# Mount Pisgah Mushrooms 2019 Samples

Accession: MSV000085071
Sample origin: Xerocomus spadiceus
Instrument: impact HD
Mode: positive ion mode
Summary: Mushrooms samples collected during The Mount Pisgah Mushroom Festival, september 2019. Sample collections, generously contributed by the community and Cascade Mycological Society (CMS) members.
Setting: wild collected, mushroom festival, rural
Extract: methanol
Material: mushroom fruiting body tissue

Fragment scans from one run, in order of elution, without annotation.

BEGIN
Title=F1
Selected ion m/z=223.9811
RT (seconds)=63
"m/z","height"
"205.0754","113"
"181.1122","170"
"177.0764","106"
"165.0867","114"
"164.0858","1000"
"163.1006","111"
"162.0685","89"
"149.0845","122"
"146.0734","198"
"138.0330","95"
"123.0647","164"
"108.0400","85"
"105.0416","150"
"102.0276","95"
END

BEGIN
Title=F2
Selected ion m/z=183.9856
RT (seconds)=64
"m/z","height"
"183.9855","370"
"170.0046","118"
"167.9887","250"
"165.9741","207"
"156.9891","66"
"155.9884","1000"
"154.0625","100"
"141.9718","71"
"137.9761","967"
"136.0509","385"
"118.0387","57"
"111.9922","57"
"109.9777","268"
"93.9995","111"
END

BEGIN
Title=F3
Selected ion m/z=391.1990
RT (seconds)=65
"m/z","height"
"373.1878","85"
"355.1765","313"
"308.1570","53"
"307.1522","342"
"248.1330","61"
"231.1255","166"
"230.1216","1000"
"229.1358","91"
"212.1094","204"
"194.0974","87"
"188.0495","68"
"164.0844","81"
"116.0436","108"
"86.0661","49"
END

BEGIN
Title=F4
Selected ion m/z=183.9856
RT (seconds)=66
"m/z","height"
"183.9855","323"
"170.0045","48"
"167.9891","198"
"165.9745","167"
"157.9849","49"
"155.9886","870"
"143.0496","44"
"141.9704","49"
"138.9796","69"
"137.9759","1000"
"136.0516","50"
"109.9787","177"
"84.9808","50"
"84.9438","53"
END

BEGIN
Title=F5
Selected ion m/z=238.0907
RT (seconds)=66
"m/z","height"
"236.1314","447"
"207.0955","47"
"194.0753","31"
"179.1353","21"
"178.0661","23"
"168.0586","19"
"167.0635","19"
"132.0547","110"
"106.0443","51"
"105.0419","1000"
"105.0173","20"
"103.0260","103"
"79.0230","41"
"77.0070","24"
END

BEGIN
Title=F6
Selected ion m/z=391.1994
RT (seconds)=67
"m/z","height"
"373.1877","58"
"356.1772","49"
"355.1769","233"
"308.1554","51"
"307.1524","300"
"242.0869","68"
"231.1244","118"
"230.1215","1000"
"229.1377","95"
"212.1089","181"
"194.0981","62"
"164.0849","120"
"116.0437","150"
"86.0658","64"
END

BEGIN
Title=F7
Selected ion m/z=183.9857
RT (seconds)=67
"m/z","height"
"183.9855","332"
"170.0048","43"
"167.9886","89"
"165.9729","235"
"157.9862","28"
"156.9906","43"
"155.9885","810"
"139.9724","28"
"138.9786","57"
"137.9762","1000"
"127.9920","34"
"111.9962","34"
"109.9782","177"
"94.0006","53"
END

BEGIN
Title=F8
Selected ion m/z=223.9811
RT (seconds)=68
"m/z","height"
"209.1089","84"
"205.0774","156"
"181.1160","104"
"177.0801","131"
"176.1056","89"
"165.0836","165"
"164.0854","1000"
"164.0464","84"
"163.0999","147"
"146.0718","471"
"136.0898","129"
"136.0517","88"
"105.0434","100"
"102.0269","111"
END

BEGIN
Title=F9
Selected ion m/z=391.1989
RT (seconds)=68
"m/z","height"
"373.1875","53"
"355.1761","252"
"308.1564","58"
"307.1533","293"
"248.1341","70"
"242.0858","66"
"231.1260","134"
"230.1218","1000"
"229.1365","66"
"212.1095","181"
"194.0981","62"
"164.0839","95"
"128.0802","45"
"116.0437","114"
END

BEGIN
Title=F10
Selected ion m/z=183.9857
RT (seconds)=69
"m/z","height"
"183.9850","347"
"167.9899","85"
"166.9727","27"
"165.9736","197"
"157.9848","38"
"155.9883","774"
"141.9727","41"
"138.9788","56"
"137.9763","1000"
"127.9908","30"
"109.9778","198"
"93.9998","69"
"84.9441","38"
"84.0117","25"
END

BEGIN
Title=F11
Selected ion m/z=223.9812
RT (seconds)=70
"m/z","height"
"209.1107","109"
"205.0775","130"
"181.1131","156"
"177.0794","88"
"176.1057","62"
"165.0877","99"
"164.0844","1000"
"163.1002","71"
"146.0727","402"
"136.0508","73"
"120.0545","101"
"105.0425","59"
"102.0259","98"
"91.0248","65"
END

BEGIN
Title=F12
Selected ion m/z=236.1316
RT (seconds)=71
"m/z","height"
"236.1311","1000"
"234.1069","58"
"207.0940","150"
"189.1179","38"
"188.0968","62"
"177.0810","38"
"175.1021","43"
"174.0815","39"
"163.1010","32"
"162.0865","43"
"151.1000","58"
"149.0841","41"
"132.0544","40"
"105.0412","235"
END

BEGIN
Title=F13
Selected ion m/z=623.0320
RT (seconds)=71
"m/z","height"
"623.0313","1000"
"558.0134","234"
"541.0051","92"
"540.0037","829"
"477.9857","283"
"475.9875","195"
"455.9808","166"
"415.9651","121"
"413.9679","130"
"393.9617","171"
"353.9456","50"
"351.9494","51"
"331.9434","81"
"289.9291","50"
END

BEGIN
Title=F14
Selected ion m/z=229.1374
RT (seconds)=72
"m/z","height"
"209.1092","123"
"195.9860","53"
"185.0175","141"
"181.1125","143"
"170.0049","98"
"167.9892","52"
"167.0065","72"
"164.0845","152"
"139.0079","159"
"136.0505","48"
"116.0435","1000"
"105.0416","87"
"86.0659","416"
"70.0326","259"
END

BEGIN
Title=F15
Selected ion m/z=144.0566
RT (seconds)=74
"m/z","height"
"144.0562","1000"
"142.0403","163"
"129.0273","40"
"128.0244","134"
"127.0286","145"
"118.0383","68"
"117.0321","513"
"116.0320","166"
"115.0269","808"
"103.0257","36"
"91.0242","356"
"90.0163","54"
"89.0086","63"
"77.0069","58"
END

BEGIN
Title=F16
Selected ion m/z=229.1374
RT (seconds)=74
"m/z","height"
"209.1091","150"
"185.0168","183"
"181.1132","229"
"170.0042","79"
"167.0050","136"
"164.0851","201"
"164.0486","51"
"163.1005","56"
"152.0843","56"
"139.0082","114"
"116.0437","1000"
"105.0415","146"
"86.0659","549"
"70.0326","263"
END

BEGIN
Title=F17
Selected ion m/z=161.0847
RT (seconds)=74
"m/z","height"
"155.0371","124"
"145.0597","92"
"145.0413","31"
"144.0564","1000"
"143.0488","452"
"142.0411","28"
"128.0242","37"
"127.0280","47"
"118.0402","19"
"117.0416","215"
"116.0327","28"
"115.0272","183"
"103.0260","19"
"91.0245","51"
END

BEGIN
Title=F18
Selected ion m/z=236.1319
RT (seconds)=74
"m/z","height"
"236.1308","1000"
"234.1074","171"
"207.0939","279"
"190.1159","53"
"189.1157","63"
"188.0983","110"
"175.0958","75"
"161.0843","66"
"151.0989","84"
"149.0836","100"
"147.0680","52"
"123.0652","63"
"105.0418","115"
"91.0257","54"
END

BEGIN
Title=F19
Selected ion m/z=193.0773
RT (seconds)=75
"m/z","height"
"191.0968","31"
"179.0596","35"
"177.0819","59"
"152.0662","46"
"151.1000","30"
"151.0628","652"
"134.0536","67"
"133.0511","1000"
"107.0208","47"
"106.0388","64"
"105.0417","214"
"105.0160","53"
"103.0253","29"
"79.0234","25"
END

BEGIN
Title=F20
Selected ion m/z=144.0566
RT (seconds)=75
"m/z","height"
"144.0561","1000"
"142.0406","178"
"129.0276","53"
"128.0254","97"
"127.0285","121"
"118.0386","63"
"117.0324","511"
"116.0322","166"
"115.0272","751"
"103.0251","47"
"91.0242","289"
"90.0158","50"
"89.0082","56"
"77.0075","46"
END

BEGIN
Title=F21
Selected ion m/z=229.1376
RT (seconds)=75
"m/z","height"
"209.1110","213"
"185.0175","215"
"181.1132","266"
"170.0033","85"
"167.0044","64"
"164.0840","238"
"152.0838","64"
"139.0077","208"
"136.0876","59"
"136.0507","69"
"116.0436","1000"
"105.0417","168"
"86.0663","448"
"70.0328","276"
END

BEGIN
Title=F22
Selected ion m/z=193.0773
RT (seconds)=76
"m/z","height"
"191.0973","50"
"179.0596","45"
"177.0815","48"
"163.0633","75"
"152.0658","53"
"151.0631","666"
"135.0648","43"
"134.0530","65"
"133.0508","1000"
"106.0430","61"
"105.0418","407"
"105.0160","67"
"103.0251","60"
"79.0228","42"
END

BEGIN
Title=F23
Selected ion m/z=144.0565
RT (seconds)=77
"m/z","height"
"144.0562","1000"
"142.0408","156"
"129.0299","54"
"128.0251","104"
"127.0282","150"
"118.0391","61"
"117.0325","513"
"116.0324","154"
"115.0273","744"
"103.0257","50"
"91.0242","290"
"90.0162","49"
"89.0086","54"
"77.0070","44"
END

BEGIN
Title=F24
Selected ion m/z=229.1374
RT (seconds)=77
"m/z","height"
"209.1084","224"
"195.9866","92"
"191.0973","96"
"185.0170","372"
"181.1126","354"
"170.0055","177"
"167.0056","95"
"164.0849","305"
"139.0073","172"
"136.0887","100"
"116.0438","1000"
"105.0422","194"
"86.0660","443"
"70.0322","322"
END

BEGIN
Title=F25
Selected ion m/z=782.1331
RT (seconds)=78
"m/z","height"
"623.0321","24"
"622.0295","193"
"162.0882","29"
"161.0848","184"
"145.0597","131"
"144.0566","1000"
"143.0475","17"
END

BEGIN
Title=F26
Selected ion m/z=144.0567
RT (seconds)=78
"m/z","height"
"144.0560","1000"
"142.0407","166"
"129.0306","66"
"128.0251","106"
"127.0285","151"
"118.0382","76"
"117.0327","532"
"116.0321","156"
"115.0272","784"
"103.0261","52"
"91.0246","304"
"90.0163","63"
"89.0090","72"
"77.0073","41"
END

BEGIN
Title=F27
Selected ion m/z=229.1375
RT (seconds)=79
"m/z","height"
"209.1093","351"
"191.0981","113"
"185.0174","339"
"181.1122","538"
"170.0054","277"
"167.0045","152"
"164.0841","396"
"139.0079","299"
"136.0885","97"
"136.0495","92"
"116.0437","1000"
"105.0415","138"
"86.0659","460"
"70.0327","260"
END

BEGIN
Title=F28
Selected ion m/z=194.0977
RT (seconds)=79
"m/z","height"
"179.0603","25"
"177.0792","49"
"151.0629","296"
"150.9967","24"
"134.0702","42"
"134.0523","50"
"133.0507","441"
"107.0210","47"
"106.0428","106"
"105.0419","1000"
"105.0165","40"
"103.0264","199"
"79.0229","95"
"77.0073","43"
END

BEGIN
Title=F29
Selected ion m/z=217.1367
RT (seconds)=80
"m/z","height"
"200.1082","439"
"169.0525","53"
"145.0590","98"
"144.0567","823"
"143.0498","85"
"136.0502","46"
"131.0291","43"
"130.0245","617"
"112.0124","44"
"105.0416","101"
"91.0233","59"
"88.0815","123"
"84.9969","55"
"84.0139","1000"
END

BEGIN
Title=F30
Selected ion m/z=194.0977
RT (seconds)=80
"m/z","height"
"177.0809","35"
"164.0863","18"
"152.0666","26"
"151.0638","200"
"150.0897","15"
"134.0543","47"
"133.0511","322"
"106.0444","82"
"105.0415","1000"
"105.0173","59"
"103.0263","201"
"95.0212","28"
"79.0233","104"
"77.0068","51"
END

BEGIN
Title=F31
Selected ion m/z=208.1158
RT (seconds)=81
"m/z","height"
"191.0975","53"
"179.0975","97"
"177.1019","84"
"176.0969","544"
"162.0337","32"
"148.0884","291"
"148.0624","39"
"147.0682","42"
"144.0522","35"
"106.0437","82"
"105.0418","1000"
"103.0255","82"
"79.0228","85"
"77.0071","46"
END

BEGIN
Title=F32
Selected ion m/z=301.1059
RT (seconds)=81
"m/z","height"
"301.1049","1000"
"299.0907","10"
"273.1083","11"
"272.0546","14"
"257.1115","16"
"256.0988","23"
"255.0966","116"
"254.0651","16"
"215.0570","11"
"209.1097","13"
"171.0703","16"
"157.0532","94"
"145.0519","31"
"105.0424","17"
END

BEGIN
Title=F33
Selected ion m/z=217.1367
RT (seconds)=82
"m/z","height"
"200.1080","419"
"171.1283","59"
"159.0708","43"
"152.0468","51"
"145.0414","47"
"144.0570","699"
"143.0478","93"
"130.0237","656"
"105.0417","135"
"102.0263","51"
"88.0830","95"
"84.9985","63"
"84.0137","1000"
"71.0519","44"
END

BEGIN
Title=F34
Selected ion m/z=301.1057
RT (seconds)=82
"m/z","height"
"301.1057","1000"
"283.0945","9"
"273.1114","9"
"272.0511","11"
"257.1145","18"
"256.0999","22"
"255.0977","115"
"254.0640","18"
"183.0691","9"
"171.0698","21"
"157.0526","93"
"145.0524","25"
"130.0240","9"
"105.0407","18"
END

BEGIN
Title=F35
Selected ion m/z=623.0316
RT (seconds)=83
"m/z","height"
"623.0313","1000"
"559.0134","47"
"558.0133","301"
"541.0073","105"
"540.0032","881"
"477.9858","316"
"475.9896","177"
"455.9815","146"
"415.9633","85"
"413.9677","89"
"393.9608","161"
"353.9472","51"
"351.9531","72"
"331.9437","85"
END

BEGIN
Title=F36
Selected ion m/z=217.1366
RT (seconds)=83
"m/z","height"
"200.1088","451"
"171.1278","80"
"159.0679","60"
"145.0605","60"
"144.0574","755"
"143.0507","90"
"130.0241","546"
"123.0631","50"
"117.0429","49"
"105.0416","131"
"102.0270","68"
"88.0818","80"
"84.9986","115"
"84.0134","1000"
END

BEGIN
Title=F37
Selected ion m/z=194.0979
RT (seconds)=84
"m/z","height"
"151.0632","74"
"150.0667","27"
"135.0185","17"
"134.0530","20"
"133.0510","109"
"132.0479","13"
"107.0211","14"
"106.0433","81"
"105.0416","1000"
"105.0169","68"
"103.0252","164"
"95.0195","28"
"79.0227","124"
"77.0064","36"
END

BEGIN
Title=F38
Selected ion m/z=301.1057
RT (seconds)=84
"m/z","height"
"301.1056","1000"
"273.1062","9"
"272.0518","8"
"257.1151","13"
"256.1012","26"
"255.0979","148"
"254.0652","15"
"226.0434","9"
"213.0501","9"
"171.0711","12"
"157.0533","91"
"145.0505","25"
"129.0771","7"
"105.0431","14"
END

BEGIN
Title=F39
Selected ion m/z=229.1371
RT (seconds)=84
"m/z","height"
"209.1093","718"
"195.9873","232"
"191.0987","253"
"185.0170","578"
"181.1127","869"
"170.0049","369"
"167.0048","193"
"164.0837","1000"
"163.0995","306"
"139.0079","285"
"136.0519","251"
"116.0430","446"
"105.0418","261"
"86.0649","284"
END

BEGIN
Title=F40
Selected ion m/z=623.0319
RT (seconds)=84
"m/z","height"
"623.0320","1000"
"558.0134","303"
"541.0130","89"
"540.0032","855"
"477.9839","318"
"475.9895","181"
"457.9803","43"
"455.9819","181"
"415.9643","95"
"413.9688","82"
"393.9637","154"
"351.9519","50"
"331.9422","113"
"291.9236","42"
END

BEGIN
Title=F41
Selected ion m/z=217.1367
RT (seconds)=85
"m/z","height"
"201.1111","47"
"200.1084","473"
"171.1249","64"
"145.0579","56"
"144.0563","654"
"143.0499","86"
"130.0242","574"
"105.0422","95"
"102.0271","89"
"88.0817","117"
"84.9983","76"
"84.0136","1000"
"83.0307","44"
"71.0522","51"
END

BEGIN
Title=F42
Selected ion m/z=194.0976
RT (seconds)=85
"m/z","height"
"151.0642","46"
"150.0675","13"
"149.0837","11"
"134.0686","27"
"133.0509","91"
"107.0209","13"
"106.0451","59"
"105.0417","1000"
"105.0181","56"
"104.0303","15"
"103.0262","174"
"95.0216","21"
"79.0234","137"
"77.0078","64"
END

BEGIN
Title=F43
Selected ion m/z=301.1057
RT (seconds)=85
"m/z","height"
"301.1057","1000"
"273.1105","9"
"259.0562","9"
"257.1112","21"
"256.1010","20"
"255.0976","117"
"254.0633","10"
"254.0413","10"
"213.0481","8"
"209.1097","9"
"171.0709","7"
"157.0533","58"
"145.0517","20"
"105.0415","8"
END

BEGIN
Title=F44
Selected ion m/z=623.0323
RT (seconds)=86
"m/z","height"
"623.0320","1000"
"558.0140","287"
"541.0063","96"
"540.0040","880"
"477.9851","306"
"475.9893","182"
"455.9815","157"
"415.9658","113"
"413.9691","104"
"393.9609","174"
"351.9529","60"
"331.9450","80"
"287.9318","47"
"269.9204","52"
END

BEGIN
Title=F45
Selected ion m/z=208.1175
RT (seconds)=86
"m/z","height"
"191.0976","59"
"179.0964","150"
"177.1023","178"
"176.0970","1000"
"149.0706","44"
"148.0879","197"
"148.0641","138"
"147.0661","53"
"120.0553","46"
"106.0452","48"
"105.0416","997"
"105.0190","38"
"103.0261","120"
"79.0232","56"
END

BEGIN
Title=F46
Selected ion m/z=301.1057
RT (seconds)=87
"m/z","height"
"301.1057","1000"
"283.0941","8"
"273.1074","9"
"260.0627","6"
"259.0574","9"
"257.1108","17"
"256.1006","27"
"255.0979","157"
"254.0653","8"
"227.0611","7"
"214.0563","8"
"171.0693","11"
"157.0537","45"
"105.0413","10"
END

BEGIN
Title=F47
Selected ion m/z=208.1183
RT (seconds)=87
"m/z","height"
"191.0974","46"
"179.0977","126"
"177.1027","151"
"176.0973","940"
"159.0674","53"
"155.0595","40"
"148.0876","208"
"148.0641","105"
"147.0671","37"
"106.0444","80"
"105.0418","1000"
"105.0162","43"
"103.0264","39"
"79.0224","40"
END

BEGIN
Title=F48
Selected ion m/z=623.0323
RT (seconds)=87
"m/z","height"
"623.0322","1000"
"558.0151","293"
"541.0060","117"
"540.0039","890"
"477.9858","362"
"475.9887","250"
"457.9790","66"
"455.9814","172"
"415.9647","168"
"413.9706","124"
"393.9617","219"
"351.9510","81"
"331.9416","104"
"289.9319","55"
END

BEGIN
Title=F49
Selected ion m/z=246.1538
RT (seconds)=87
"m/z","height"
"246.1530","83"
"210.0043","109"
"191.9913","119"
"187.0760","78"
"182.0069","201"
"156.0583","129"
"153.9948","111"
"144.0770","143"
"135.9984","63"
"130.0383","65"
"105.0419","85"
"94.9953","63"
"84.9985","1000"
"83.0185","135"
END

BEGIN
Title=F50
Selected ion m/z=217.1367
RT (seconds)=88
"m/z","height"
"201.1126","38"
"200.1083","556"
"171.1273","86"
"145.0594","28"
"144.0562","379"
"143.0486","36"
"131.0293","35"
"130.0243","598"
"105.0424","57"
"102.0268","102"
"88.0824","142"
"84.9979","83"
"84.0137","1000"
"71.0531","50"
END

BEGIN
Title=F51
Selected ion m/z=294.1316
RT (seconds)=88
"m/z","height"
"216.0828","142"
"201.0690","116"
"188.0860","274"
"186.0701","215"
"148.0517","1000"
"146.0349","130"
"138.0307","139"
"136.0509","859"
"130.0381","529"
"120.0540","337"
"118.0381","417"
"105.0417","328"
"94.0361","124"
"84.0136","328"
END

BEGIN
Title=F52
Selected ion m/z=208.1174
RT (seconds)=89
"m/z","height"
"191.0979","53"
"179.0966","155"
"177.1029","119"
"176.0970","744"
"164.0727","42"
"159.0697","32"
"148.0882","216"
"148.0642","90"
"147.0689","39"
"141.0403","28"
"106.0448","88"
"105.0421","1000"
"103.0261","70"
"79.0220","63"
END

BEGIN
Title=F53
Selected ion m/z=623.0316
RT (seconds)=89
"m/z","height"
"623.0322","1000"
"558.0167","265"
"541.0052","112"
"540.0037","906"
"477.9852","338"
"475.9870","149"
"455.9814","118"
"415.9655","124"
"413.9688","119"
"393.9638","210"
"351.9500","72"
"331.9457","108"
"289.9294","60"
END

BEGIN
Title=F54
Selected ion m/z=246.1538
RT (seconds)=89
"m/z","height"
"246.1515","85"
"210.0029","111"
"199.0667","75"
"191.9908","112"
"187.0771","64"
"185.0594","51"
"182.0061","190"
"163.9954","59"
"156.0567","103"
"144.0771","69"
"140.0467","79"
"105.0416","92"
"84.9977","1000"
"83.0182","77"
END

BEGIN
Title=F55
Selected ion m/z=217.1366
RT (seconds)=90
"m/z","height"
"217.1371","22"
"201.1118","56"
"200.1088","667"
"172.1122","21"
"171.1266","82"
"144.0567","301"
"130.0244","567"
"105.0410","42"
"102.0267","59"
"88.0817","160"
"85.0185","42"
"84.9971","50"
"84.0138","1000"
"71.0534","44"
END

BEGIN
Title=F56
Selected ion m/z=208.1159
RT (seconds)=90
"m/z","height"
"191.0964","55"
"179.0958","63"
"177.1012","80"
"176.0971","494"
"162.0334","48"
"155.0580","39"
"148.0880","226"
"148.0618","36"
"147.0693","28"
"106.0446","103"
"105.0418","1000"
"103.0259","74"
"79.0223","48"
"70.0314","27"
END

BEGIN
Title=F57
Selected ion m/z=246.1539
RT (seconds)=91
"m/z","height"
"246.1549","102"
"210.0020","166"
"199.0668","60"
"191.9900","138"
"187.0748","78"
"185.0871","85"
"182.0054","151"
"156.0569","72"
"144.0549","57"
"140.0469","111"
"135.9965","71"
"130.0404","84"
"105.0419","89"
"84.9980","1000"
END

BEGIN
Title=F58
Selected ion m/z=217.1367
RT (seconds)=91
"m/z","height"
"201.1124","31"
"200.1084","667"
"172.1130","41"
"171.1272","78"
"159.0686","27"
"144.0565","332"
"130.0245","491"
"105.0417","48"
"102.0266","86"
"88.0816","173"
"85.0168","30"
"84.9977","94"
"84.0137","1000"
"71.0525","47"
END

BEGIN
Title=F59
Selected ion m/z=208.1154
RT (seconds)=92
"m/z","height"
"179.0973","31"
"177.1006","47"
"176.0970","189"
"162.0324","26"
"155.0583","46"
"149.0874","36"
"148.0881","238"
"148.0631","35"
"106.0438","40"
"105.0413","1000"
"105.0158","37"
"103.0260","82"
"79.0224","53"
"70.0322","25"
END

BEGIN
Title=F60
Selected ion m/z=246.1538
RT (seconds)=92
"m/z","height"
"246.1525","75"
"210.0010","84"
"199.0677","86"
"187.0749","94"
"185.0853","91"
"182.0066","107"
"163.9932","116"
"156.0568","73"
"144.0771","108"
"144.0533","65"
"140.0461","233"
"130.0398","76"
"105.0429","104"
"84.9984","1000"
END

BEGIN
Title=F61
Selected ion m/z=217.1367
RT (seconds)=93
"m/z","height"
"201.1134","35"
"200.1085","729"
"171.1269","67"
"145.0601","26"
"144.0566","388"
"140.0477","26"
"130.0245","481"
"105.0426","38"
"102.0260","64"
"88.0816","146"
"85.0161","26"
"84.9981","69"
"84.0136","1000"
"71.0539","43"
END

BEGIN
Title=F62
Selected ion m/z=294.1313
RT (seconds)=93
"m/z","height"
"188.0852","182"
"188.0523","141"
"186.0706","167"
"148.0518","1000"
"146.0362","128"
"142.0261","119"
"137.0522","99"
"136.0509","968"
"130.0388","589"
"120.0543","466"
"118.0376","266"
"105.0409","205"
"94.0345","165"
"84.0140","210"
END

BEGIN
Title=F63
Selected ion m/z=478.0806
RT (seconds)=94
"m/z","height"
"436.0878","87"
"435.0889","172"
"434.0883","696"
"376.0176","108"
"375.0123","518"
"280.9547","109"
"264.9583","57"
"250.9960","82"
"249.9872","71"
"248.9800","364"
"186.0814","79"
"185.0781","362"
"127.0064","1000"
"125.9988","69"
END

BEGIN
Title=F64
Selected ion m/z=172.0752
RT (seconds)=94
"m/z","height"
"156.1175","103"
"154.0411","54"
"142.0381","32"
"141.0488","81"
"140.0459","1000"
"115.0285","37"
"112.0477","146"
"105.0423","183"
"103.0248","41"
"84.0516","36"
"82.0337","32"
"79.0221","89"
"77.0039","32"
"69.0361","64"
END

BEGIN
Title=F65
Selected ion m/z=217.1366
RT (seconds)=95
"m/z","height"
"201.1132","49"
"200.1086","573"
"171.1274","46"
"145.0585","34"
"144.0565","351"
"143.0488","46"
"140.0451","38"
"130.0246","453"
"105.0421","52"
"102.0261","53"
"88.0820","145"
"84.9983","81"
"84.0137","1000"
"71.0534","32"
END

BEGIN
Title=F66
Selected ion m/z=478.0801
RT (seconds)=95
"m/z","height"
"436.0829","87"
"435.0917","220"
"434.0887","732"
"376.0147","133"
"375.0119","531"
"280.9556","119"
"250.9960","115"
"249.9873","151"
"248.9806","417"
"220.9838","79"
"186.0846","131"
"185.0784","425"
"128.0085","82"
"127.0063","1000"
END

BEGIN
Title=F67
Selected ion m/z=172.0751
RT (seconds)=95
"m/z","height"
"156.1149","147"
"142.0396","50"
"140.0463","1000"
"117.0305","46"
"115.0271","63"
"112.0490","265"
"105.0416","361"
"103.0250","122"
"98.0673","53"
"88.0816","54"
"79.0220","55"
"77.0056","44"
"70.0330","57"
"69.0368","80"
END

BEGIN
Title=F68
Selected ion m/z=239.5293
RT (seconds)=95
"m/z","height"
"237.1389","1000"
"221.9954","686"
"220.9812","810"
"194.9778","486"
"194.0965","370"
"193.0777","347"
"188.9849","525"
"187.9937","604"
"185.0782","721"
"167.9651","455"
"127.0067","971"
"125.9980","840"
"110.0195","407"
"105.0407","693"
END

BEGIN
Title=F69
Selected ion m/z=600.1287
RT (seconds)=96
"m/z","height"
"557.1389","250"
"556.1357","798"
"539.1281","383"
"538.1248","1000"
"512.1444","239"
"497.0651","130"
"480.0558","206"
"479.0503","894"
"453.0671","223"
"423.0563","233"
"405.0443","118"
"301.0155","234"
"185.0779","529"
"127.0083","170"
END

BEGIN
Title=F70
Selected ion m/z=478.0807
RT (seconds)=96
"m/z","height"
"436.0858","84"
"435.0911","168"
"434.0877","643"
"377.0120","77"
"376.0154","109"
"375.0121","473"
"280.9545","116"
"250.9955","117"
"249.9860","121"
"248.9803","409"
"186.0838","91"
"185.0775","458"
"127.0066","1000"
"125.9987","83"
END

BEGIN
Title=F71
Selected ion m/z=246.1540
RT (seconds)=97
"m/z","height"
"246.1527","74"
"217.0797","53"
"199.0650","68"
"187.0761","73"
"185.0826","52"
"144.0557","47"
"140.0464","199"
"130.0392","41"
"129.0471","39"
"105.0412","141"
"86.0661","53"
"86.0017","43"
"84.9978","1000"
"84.0537","73"
END

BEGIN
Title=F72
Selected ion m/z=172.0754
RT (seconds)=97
"m/z","height"
"170.0052","52"
"156.1160","136"
"141.0468","44"
"140.0462","1000"
"117.0293","62"
"115.0274","51"
"114.0254","45"
"112.0482","248"
"105.0416","384"
"103.0255","75"
"88.0829","46"
"84.9291","57"
"80.0221","43"
"70.0334","56"
END

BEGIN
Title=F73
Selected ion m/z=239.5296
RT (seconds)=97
"m/z","height"
"237.1402","1000"
"221.9912","711"
"221.1091","361"
"220.9833","829"
"194.9798","794"
"192.9872","245"
"187.9921","415"
"185.0780","419"
"171.0544","239"
"167.9649","319"
"143.0037","279"
"127.0069","867"
"125.9993","682"
"105.0415","684"
END

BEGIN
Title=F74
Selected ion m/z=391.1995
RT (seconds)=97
"m/z","height"
"373.1890","58"
"356.1798","66"
"355.1768","294"
"308.1566","64"
"307.1527","346"
"242.0864","79"
"231.1253","129"
"230.1217","1000"
"229.1373","58"
"212.1098","172"
"194.0972","65"
"164.0841","159"
"129.0780","56"
"116.0440","91"
END

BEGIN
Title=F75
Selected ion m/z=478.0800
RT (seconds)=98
"m/z","height"
"436.0847","77"
"435.0927","147"
"434.0877","567"
"376.0168","94"
"375.0123","456"
"280.9525","90"
"264.9574","90"
"250.9948","86"
"249.9866","112"
"248.9806","410"
"186.0826","105"
"185.0774","368"
"128.0090","71"
"127.0064","1000"
END

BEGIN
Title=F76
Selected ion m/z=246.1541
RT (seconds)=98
"m/z","height"
"246.1535","66"
"187.0751","93"
"186.1280","60"
"185.0887","67"
"162.0313","43"
"144.0768","76"
"140.0456","265"
"136.0495","50"
"130.0391","39"
"105.0419","150"
"84.9978","1000"
"84.0496","65"
"84.0140","55"
"74.0654","40"
END

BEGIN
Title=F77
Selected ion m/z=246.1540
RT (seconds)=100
"m/z","height"
"246.1521","78"
"200.0982","31"
"187.0746","97"
"170.0399","32"
"144.0783","74"
"142.0386","37"
"140.0465","124"
"136.0508","52"
"132.0549","31"
"130.0440","41"
"105.0412","173"
"86.0656","40"
"86.0014","70"
"84.9981","1000"
END

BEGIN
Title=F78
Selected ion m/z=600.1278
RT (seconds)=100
"m/z","height"
"557.1385","186"
"556.1354","798"
"540.1309","126"
"539.1288","322"
"538.1238","1000"
"512.1465","164"
"497.0626","183"
"480.0536","245"
"479.0493","896"
"453.0691","259"
"423.0562","226"
"301.0146","241"
"185.0782","351"
"127.0063","215"
END

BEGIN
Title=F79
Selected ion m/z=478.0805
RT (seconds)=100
"m/z","height"
"436.0848","113"
"435.0880","251"
"434.0883","770"
"376.0193","131"
"375.0117","711"
"280.9546","120"
"250.9911","89"
"249.9878","157"
"248.9809","533"
"217.1369","102"
"186.0839","102"
"185.0773","520"
"129.0771","97"
"127.0065","1000"
END

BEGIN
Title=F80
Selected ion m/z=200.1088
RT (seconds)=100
"m/z","height"
"200.1089","226"
"197.0895","395"
"186.0917","171"
"185.0857","691"
"174.0434","143"
"155.0372","216"
"154.0417","1000"
"145.0438","183"
"137.9785","92"
"130.0248","367"
"105.0418","266"
"95.0319","270"
"84.9992","175"
"84.0138","143"
END

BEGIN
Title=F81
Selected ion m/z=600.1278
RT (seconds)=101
"m/z","height"
"557.1387","247"
"556.1365","739"
"539.1279","403"
"538.1255","1000"
"512.1461","187"
"497.0609","167"
"480.0532","225"
"479.0497","777"
"453.0706","260"
"423.0570","228"
"405.0447","147"
"301.0149","388"
"185.0779","352"
"127.0070","264"
END

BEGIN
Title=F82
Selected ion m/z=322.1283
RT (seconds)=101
"m/z","height"
"305.0968","67"
"176.0500","166"
"164.0473","131"
"158.0371","217"
"148.0516","1000"
"148.0140","69"
"142.0237","84"
"138.0295","126"
"137.0536","114"
"136.0510","935"
"130.0381","354"
"118.0384","127"
"106.0385","74"
"84.0146","124"
END

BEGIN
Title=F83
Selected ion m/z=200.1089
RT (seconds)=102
"m/z","height"
"200.1091","360"
"197.0886","227"
"185.0864","625"
"183.9855","163"
"172.0554","142"
"155.0382","268"
"154.0418","1000"
"145.0529","201"
"130.0247","292"
"127.0295","135"
"105.0419","335"
"103.0270","119"
"95.0321","234"
"84.9972","170"
END

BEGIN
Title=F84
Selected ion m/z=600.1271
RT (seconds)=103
"m/z","height"
"557.1384","259"
"556.1352","756"
"539.1263","363"
"538.1254","1000"
"512.1447","178"
"497.0610","158"
"480.0553","206"
"479.0498","896"
"453.0686","258"
"423.0560","200"
"405.0487","145"
"301.0153","272"
"185.0780","411"
"127.0061","263"
END

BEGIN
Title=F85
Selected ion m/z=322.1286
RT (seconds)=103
"m/z","height"
"176.0491","128"
"164.0488","78"
"162.0341","63"
"158.0373","183"
"149.0553","75"
"148.0517","886"
"142.0259","74"
"138.0298","86"
"137.0548","65"
"136.0507","1000"
"130.0387","318"
"118.0388","202"
"105.0414","83"
"84.0136","59"
END

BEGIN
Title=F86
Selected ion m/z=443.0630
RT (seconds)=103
"m/z","height"
"443.0640","172"
"398.0587","247"
"397.0541","1000"
"379.0443","211"
"353.0625","446"
"351.0483","809"
"333.0357","225"
"308.0582","220"
"307.0561","949"
"195.9841","220"
"185.0173","858"
"167.9895","559"
"167.0047","408"
"123.9950","785"
END

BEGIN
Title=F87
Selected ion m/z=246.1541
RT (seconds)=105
"m/z","height"
"246.1542","66"
"217.0790","35"
"187.0760","73"
"150.0764","46"
"148.0171","29"
"144.0784","99"
"140.0455","220"
"136.0503","59"
"130.0374","50"
"118.0387","34"
"106.0477","38"
"105.0415","151"
"84.9975","1000"
"70.0311","31"
END

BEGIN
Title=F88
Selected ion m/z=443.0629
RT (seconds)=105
"m/z","height"
"398.0545","129"
"397.0541","779"
"379.0426","200"
"353.0608","296"
"352.0512","119"
"351.0476","530"
"333.0361","252"
"308.0589","224"
"307.0563","1000"
"195.9874","245"
"185.0176","911"
"167.9899","287"
"167.0051","263"
"123.9952","779"
END

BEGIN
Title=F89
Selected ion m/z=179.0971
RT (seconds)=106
"m/z","height"
"179.0968","1000"
"177.1020","302"
"176.0988","88"
"151.0987","562"
"151.0629","459"
"150.0670","299"
"149.0830","109"
"136.0508","286"
"135.0715","94"
"134.0714","224"
"123.0661","240"
"121.0512","74"
"110.0325","502"
"70.0330","78"
END

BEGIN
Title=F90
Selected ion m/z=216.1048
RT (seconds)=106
"m/z","height"
"216.1051","295"
"200.1090","344"
"170.0963","415"
"169.0539","264"
"157.0526","145"
"146.0474","106"
"140.0461","134"
"130.0234","254"
"128.0084","1000"
"105.0423","145"
"100.0105","771"
"84.0135","467"
"81.9980","325"
"72.0119","115"
END

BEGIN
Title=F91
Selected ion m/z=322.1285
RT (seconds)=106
"m/z","height"
"231.0961","83"
"188.0509","95"
"176.0499","122"
"164.0479","74"
"158.0370","202"
"149.0544","72"
"148.0515","1000"
"146.0369","95"
"138.0335","88"
"137.0531","92"
"136.0505","937"
"130.0386","433"
"118.0389","142"
"110.0452","65"
END
